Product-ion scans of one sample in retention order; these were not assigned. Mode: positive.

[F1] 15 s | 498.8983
[104.112, 3] [158.966, 100] [198.979, 4] [221.022, 5] [226.952, 91] [227.953, 4] [280.089, 5] [365.107, 21] [366.099, 4]

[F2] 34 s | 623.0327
[289.944, 7] [331.955, 13] [351.961, 9] [393.970, 25] [413.981, 14] [415.969, 15] [455.989, 20] [457.989, 8] [475.991, 25] [477.988, 36] [540.006, 99] [541.007, 12] [558.017, 31] [623.032, 100]

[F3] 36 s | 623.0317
[289.947, 7] [331.951, 12] [351.959, 10] [393.970, 23] [413.974, 14] [415.970, 14] [455.983, 19] [475.995, 25] [477.989, 41] [478.987, 6] [540.006, 100] [541.004, 12] [558.019, 33] [623.032, 95]

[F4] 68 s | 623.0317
[287.948, 6] [289.945, 8] [331.954, 18] [351.960, 9] [393.972, 27] [413.975, 17] [415.971, 18] [455.989, 22] [475.995, 23] [477.988, 42] [540.006, 100] [541.008, 13] [558.016, 35] [623.032, 94]

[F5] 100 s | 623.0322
[289.941, 8] [331.955, 15] [351.960, 9] [393.970, 25] [413.976, 16] [415.974, 15] [455.985, 19] [457.983, 6] [475.992, 20] [477.990, 41] [540.007, 100] [541.009, 15] [558.016, 32] [623.033, 81]

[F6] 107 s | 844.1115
[223.098, 100] [224.086, 5] [225.080, 8] [225.111, 18] [280.091, 4] [644.008, 10] [645.022, 5]

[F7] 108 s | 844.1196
[223.033, 5] [223.092, 100] [224.098, 4] [225.070, 8] [225.110, 16] [301.959, 5] [368.975, 5] [622.049, 4] [643.921, 7] [643.993, 21] [644.045, 6]

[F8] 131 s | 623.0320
[289.942, 6] [331.956, 16] [351.961, 10] [393.969, 23] [413.974, 14] [415.973, 14] [455.989, 19] [457.981, 6] [475.993, 26] [477.991, 41] [540.004, 100] [541.006, 12] [558.017, 33] [623.032, 87]

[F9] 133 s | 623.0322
[287.948, 7] [331.957, 11] [351.958, 9] [393.972, 22] [413.977, 16] [415.974, 15] [455.987, 25] [457.985, 8] [475.996, 24] [477.989, 44] [540.005, 100] [541.008, 14] [558.014, 30] [623.033, 87]

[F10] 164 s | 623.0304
[289.941, 10] [331.952, 14] [351.959, 8] [393.971, 24] [395.969, 7] [413.975, 16] [415.972, 16] [455.982, 20] [475.993, 25] [477.990, 41] [540.007, 100] [541.004, 13] [558.016, 34] [623.031, 87]

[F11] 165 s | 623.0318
[289.945, 9] [331.953, 13] [351.961, 11] [393.970, 22] [413.975, 15] [415.973, 15] [455.987, 20] [457.984, 7] [475.995, 26] [477.990, 36] [540.006, 100] [541.013, 11] [558.016, 33] [623.032, 90]

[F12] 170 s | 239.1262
[120.082, 4] [129.026, 3] [163.077, 4] [176.051, 4] [192.159, 4] [196.101, 3] [207.096, 12] [221.115, 8] [222.127, 3] [239.123, 100]

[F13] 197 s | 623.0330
[289.946, 7] [331.956, 14] [351.961, 9] [393.968, 23] [413.973, 16] [415.972, 16] [455.987, 19] [475.995, 21] [477.987, 36] [478.982, 7] [540.007, 100] [541.008, 12] [558.018, 31] [623.033, 92]

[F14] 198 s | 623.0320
[289.944, 10] [331.953, 13] [351.961, 12] [393.969, 25] [413.977, 20] [415.974, 20] [455.990, 22] [457.978, 6] [475.992, 24] [477.990, 40] [540.005, 100] [541.012, 14] [558.018, 36] [623.032, 88]

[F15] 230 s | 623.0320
[289.943, 6] [331.954, 13] [351.962, 8] [393.970, 25] [413.977, 14] [415.972, 15] [455.987, 21] [457.986, 7] [475.994, 23] [477.991, 37] [540.006, 100] [541.008, 12] [558.017, 33] [623.032, 97]

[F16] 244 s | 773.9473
[208.066, 9] [337.254, 13] [355.265, 12] [462.264, 42] [463.270, 16] [478.257, 10] [480.277, 100] [481.280, 29] [482.270, 15] [496.274, 22] [498.285, 40] [499.296, 12] [516.293, 11] [538.256, 9]

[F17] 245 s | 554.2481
[104.091, 5] [104.111, 14] [148.008, 6] [184.076, 100] [185.077, 8] [208.062, 8] [225.132, 6] [427.229, 5] [518.225, 7] [534.220, 10] [536.186, 5] [536.236, 12] [552.232, 22] [554.242, 21]

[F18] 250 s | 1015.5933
[208.064, 4] [337.252, 7] [462.267, 37] [463.271, 13] [464.282, 100] [465.285, 32] [466.283, 9] [478.258, 5] [480.276, 50] [481.281, 13] [482.289, 17] [483.293, 5] [498.287, 13] [516.303, 8]

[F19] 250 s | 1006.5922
[464.281, 100] [465.284, 66] [466.283, 58] [467.283, 28] [480.277, 14] [482.292, 42] [483.297, 22] [484.293, 18] [485.295, 11] [498.285, 8] [500.303, 16] [501.307, 7] [516.292, 7] [522.287, 11]

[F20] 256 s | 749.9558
[339.268, 4] [464.281, 100] [465.284, 31] [466.283, 9] [482.292, 12] [483.295, 4]

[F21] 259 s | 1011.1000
[464.282, 100] [465.286, 29] [466.278, 10] [480.278, 6] [482.291, 43] [483.298, 15] [498.273, 5] [500.303, 21] [501.300, 5] [504.275, 8] [522.286, 77] [523.290, 24] [524.282, 8] [999.600, 6]

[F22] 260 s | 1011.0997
[462.263, 5] [464.282, 100] [465.289, 31] [466.280, 8] [480.275, 7] [482.294, 36] [483.295, 13] [484.295, 6] [500.299, 13] [504.275, 7] [522.286, 80] [523.292, 23] [524.285, 8] [999.613, 7]

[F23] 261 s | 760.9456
[148.003, 4] [339.270, 3] [464.280, 100] [465.286, 30] [466.284, 11] [482.294, 10] [483.292, 4] [486.263, 21] [487.268, 9] [504.276, 25] [505.278, 7] [522.284, 48] [523.288, 16] [524.284, 4]

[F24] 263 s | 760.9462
[148.007, 4] [339.270, 4] [464.281, 100] [465.283, 33] [466.285, 8] [482.292, 17] [483.294, 3] [486.264, 26] [487.271, 8] [504.275, 25] [505.275, 6] [522.283, 59] [523.286, 22] [524.283, 6]

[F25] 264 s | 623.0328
[289.941, 8] [331.954, 12] [351.962, 11] [393.970, 23] [413.976, 16] [415.972, 14] [455.987, 19] [457.982, 7] [475.992, 23] [477.988, 40] [540.006, 100] [541.009, 11] [558.017, 35] [623.031, 93]

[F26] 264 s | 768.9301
[201.165, 4] [208.065, 4] [215.184, 3] [339.265, 6] [464.161, 4] [464.281, 100] [465.287, 32] [466.287, 10] [482.296, 7] [502.226, 7] [522.280, 4]

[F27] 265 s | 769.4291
[201.167, 6] [208.069, 3] [215.182, 4] [339.272, 5] [464.169, 3] [464.283, 100] [465.288, 26] [466.283, 10] [482.287, 7] [486.269, 4] [502.231, 12] [522.283, 5]

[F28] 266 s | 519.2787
[126.025, 10] [148.006, 61] [161.138, 11] [175.150, 19] [201.165, 18] [208.065, 14] [339.269, 22] [464.281, 100] [465.284, 31] [466.296, 10] [486.265, 91] [502.232, 77] [503.232, 16] [504.270, 18]

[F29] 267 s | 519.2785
[126.025, 14] [148.008, 54] [175.151, 14] [201.167, 24] [208.066, 22] [215.184, 14] [339.267, 23] [464.282, 97] [465.286, 37] [466.281, 11] [486.260, 100] [502.229, 63] [503.236, 27] [504.273, 22]

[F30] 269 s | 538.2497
[104.111, 2] [123.067, 2] [184.074, 12] [194.124, 2] [355.146, 2] [385.088, 2] [502.227, 11] [503.233, 3] [520.244, 17] [521.246, 9] [522.241, 4] [523.237, 3] [529.223, 2] [538.250, 100]

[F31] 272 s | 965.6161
[319.241, 4] [337.253, 23] [338.255, 7] [412.283, 100] [413.285, 31] [414.285, 4] [430.294, 63] [431.298, 16] [448.307, 18] [449.306, 6] [464.282, 21] [465.288, 6] [466.315, 22] [467.321, 7]

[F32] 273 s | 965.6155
[319.245, 5] [337.252, 24] [338.256, 6] [412.284, 100] [413.288, 28] [414.294, 6] [430.293, 65] [431.301, 15] [448.306, 17] [449.299, 5] [464.281, 20] [465.283, 6] [466.316, 18] [467.323, 6]

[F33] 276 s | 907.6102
[208.065, 4] [337.259, 7] [338.257, 5] [354.282, 17] [355.281, 5] [372.243, 3] [372.283, 14] [408.314, 5] [464.280, 100] [465.285, 32] [466.266, 7] [482.294, 15] [483.295, 4]

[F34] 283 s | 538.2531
[104.112, 3] [123.061, 1] [159.124, 1] [184.075, 30] [185.083, 3] [201.154, 1] [353.237, 1] [502.232, 8] [503.241, 2] [520.241, 25] [521.244, 6] [522.149, 1] [522.238, 4] [538.251, 100]

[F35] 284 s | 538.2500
[125.005, 2] [135.120, 1] [148.006, 2] [166.052, 2] [184.076, 22] [399.333, 1] [502.229, 5] [503.237, 4] [518.329, 2] [520.144, 3] [520.239, 24] [521.242, 5] [522.195, 1] [538.248, 100]

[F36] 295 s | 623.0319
[289.945, 6] [331.955, 14] [351.957, 9] [393.967, 23] [413.976, 13] [415.972, 12] [455.987, 20] [457.985, 8] [475.991, 22] [477.991, 40] [540.007, 100] [541.005, 13] [558.016, 33] [623.031, 94]

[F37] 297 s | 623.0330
[289.945, 8] [331.955, 13] [351.962, 10] [393.970, 22] [413.978, 13] [415.973, 15] [455.987, 22] [457.983, 6] [475.993, 21] [477.989, 46] [540.006, 100] [541.000, 10] [558.018, 32] [623.034, 99]

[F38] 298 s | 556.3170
[126.025, 58] [159.115, 47] [184.076, 85] [201.165, 55] [215.181, 52] [236.060, 78] [321.256, 44] [373.234, 59] [497.226, 72] [499.242, 61] [502.303, 100] [504.312, 73] [520.303, 33] [522.329, 40]

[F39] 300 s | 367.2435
[103.057, 7] [125.005, 6] [135.124, 7] [145.068, 9] [145.104, 7] [179.141, 10] [199.151, 8] [202.113, 7] [222.158, 7] [319.181, 9] [365.128, 8] [365.186, 7] [365.220, 11] [367.242, 100]

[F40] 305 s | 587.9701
[149.134, 5] [175.152, 9] [180.141, 4] [189.165, 4] [194.156, 5] [201.163, 10] [215.183, 5] [321.256, 9] [339.268, 27] [340.267, 7] [356.294, 100] [357.297, 30] [358.293, 4] [374.305, 10]

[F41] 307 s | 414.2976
[135.119, 11] [149.137, 15] [159.117, 12] [161.131, 16] [169.105, 8] [175.150, 14] [184.073, 9] [189.163, 9] [199.149, 18] [211.148, 9] [213.168, 9] [215.185, 10] [356.290, 9] [414.293, 100]

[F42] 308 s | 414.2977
[104.113, 11] [109.105, 13] [121.105, 14] [133.101, 16] [135.121, 12] [159.121, 13] [175.150, 14] [177.131, 14] [185.137, 19] [189.163, 11] [381.314, 16] [412.241, 16] [412.282, 83] [414.295, 100]

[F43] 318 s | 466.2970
[107.090, 17] [121.105, 20] [126.026, 100] [135.118, 17] [149.138, 26] [177.128, 31] [184.076, 98] [187.151, 17] [189.166, 22] [208.065, 28] [215.181, 27] [323.274, 40] [341.282, 45] [466.292, 30]

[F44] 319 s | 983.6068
[126.022, 5] [184.073, 5] [464.281, 100] [465.277, 22] [466.246, 8] [466.292, 20] [467.273, 7] [482.291, 10]

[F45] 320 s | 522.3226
[107.092, 19] [126.029, 22] [148.006, 100] [149.138, 23] [161.135, 32] [175.153, 26] [184.076, 36] [201.166, 19] [215.183, 39] [241.200, 22] [379.290, 19] [486.268, 46] [504.245, 17] [504.287, 14]

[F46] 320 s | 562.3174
[104.112, 19] [142.940, 79] [148.005, 71] [184.076, 100] [215.182, 12] [441.338, 14] [522.269, 19] [526.294, 89] [527.265, 23] [527.309, 39] [528.311, 39] [540.265, 35] [541.270, 13] [545.313, 10]

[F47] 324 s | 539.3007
[104.109, 5] [126.028, 5] [175.151, 6] [184.075, 33] [189.164, 5] [201.165, 12] [215.179, 12] [381.316, 8] [441.332, 100] [442.337, 30] [443.336, 8] [459.342, 33] [460.349, 11] [506.327, 19]

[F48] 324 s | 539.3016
[104.111, 8] [126.026, 7] [161.134, 6] [175.151, 5] [184.075, 57] [201.164, 14] [215.180, 11] [250.113, 5] [381.312, 9] [441.332, 100] [442.336, 32] [459.344, 37] [460.351, 8] [506.328, 23]

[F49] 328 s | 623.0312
[289.943, 7] [331.950, 12] [351.961, 10] [393.967, 24] [413.978, 20] [415.969, 17] [455.989, 23] [457.980, 9] [475.993, 24] [477.989, 47] [540.006, 100] [541.011, 14] [558.018, 40] [623.032, 96]

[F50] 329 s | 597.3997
[135.120, 10] [141.021, 33] [201.165, 10] [203.179, 19] [215.180, 22] [255.210, 20] [257.228, 11] [285.255, 10] [367.334, 100] [368.337, 27] [385.347, 16] [555.268, 20] [573.276, 28] [574.281, 10]

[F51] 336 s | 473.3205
[121.086, 4] [159.122, 4] [184.072, 16] [192.032, 4] [222.057, 4] [233.122, 4] [337.265, 6] [399.207, 4] [429.016, 4] [429.340, 6] [440.360, 4] [449.260, 6] [471.317, 7] [473.324, 100]

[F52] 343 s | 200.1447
[138.065, 6] [143.066, 4] [154.066, 4] [156.084, 6] [157.042, 5] [157.091, 9] [158.059, 9] [169.042, 5] [170.097, 85] [171.103, 49] [172.108, 6] [175.062, 10] [200.147, 100]

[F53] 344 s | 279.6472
[104.111, 26] [112.993, 7] [125.001, 11] [130.999, 8] [149.013, 16] [162.949, 7] [167.021, 7] [184.075, 100] [190.968, 17] [216.979, 32] [228.978, 21] [240.101, 21] [246.993, 8] [258.044, 8]

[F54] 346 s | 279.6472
[104.112, 32] [125.006, 10] [149.014, 14] [163.012, 9] [167.024, 9] [181.025, 9] [184.076, 100] [190.962, 9] [198.968, 11] [216.982, 26] [228.980, 20] [240.097, 15] [246.988, 8] [258.040, 11]

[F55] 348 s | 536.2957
[102.060, 53] [104.109, 10] [109.107, 7] [133.104, 9] [161.121, 8] [184.076, 100] [185.075, 10] [263.234, 7] [337.273, 37] [338.272, 15] [339.272, 7] [364.298, 7] [441.325, 8] [520.232, 7]

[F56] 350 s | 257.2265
[95.088, 37] [105.073, 46] [107.089, 42] [119.088, 41] [121.104, 30] [133.104, 66] [135.121, 41] [147.119, 74] [149.138, 56] [161.135, 100] [175.150, 81] [189.163, 43] [201.164, 54] [257.224, 86]

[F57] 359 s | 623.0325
[184.074, 16] [331.955, 15] [351.960, 9] [393.971, 21] [413.976, 16] [415.972, 15] [455.986, 19] [457.985, 7] [475.993, 24] [477.989, 39] [540.006, 96] [541.003, 12] [558.017, 40] [623.032, 100]

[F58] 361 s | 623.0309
[184.075, 26] [331.953, 14] [351.962, 9] [393.969, 23] [413.977, 20] [415.973, 17] [455.986, 24] [457.986, 9] [475.995, 27] [477.988, 44] [540.006, 100] [541.006, 11] [558.012, 35] [623.031, 87]

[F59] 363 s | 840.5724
[104.110, 33] [146.985, 5] [184.074, 5] [485.264, 84] [486.266, 22] [487.270, 4] [544.336, 100] [545.338, 30] [546.344, 5]

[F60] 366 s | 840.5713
[104.084, 4] [104.109, 35] [184.075, 38] [339.285, 4] [340.289, 6] [393.264, 4] [485.262, 81] [486.265, 20] [487.260, 4] [544.276, 21] [544.335, 100] [545.263, 7] [545.333, 21] [546.309, 4]

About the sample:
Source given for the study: animalia
MS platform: maXis
Preparation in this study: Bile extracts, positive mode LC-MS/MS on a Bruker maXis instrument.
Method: positive mode LC-MS/MS, maXis
Material: bile
Project: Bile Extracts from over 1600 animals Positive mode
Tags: Bile Acids, Animals, Bile Salts
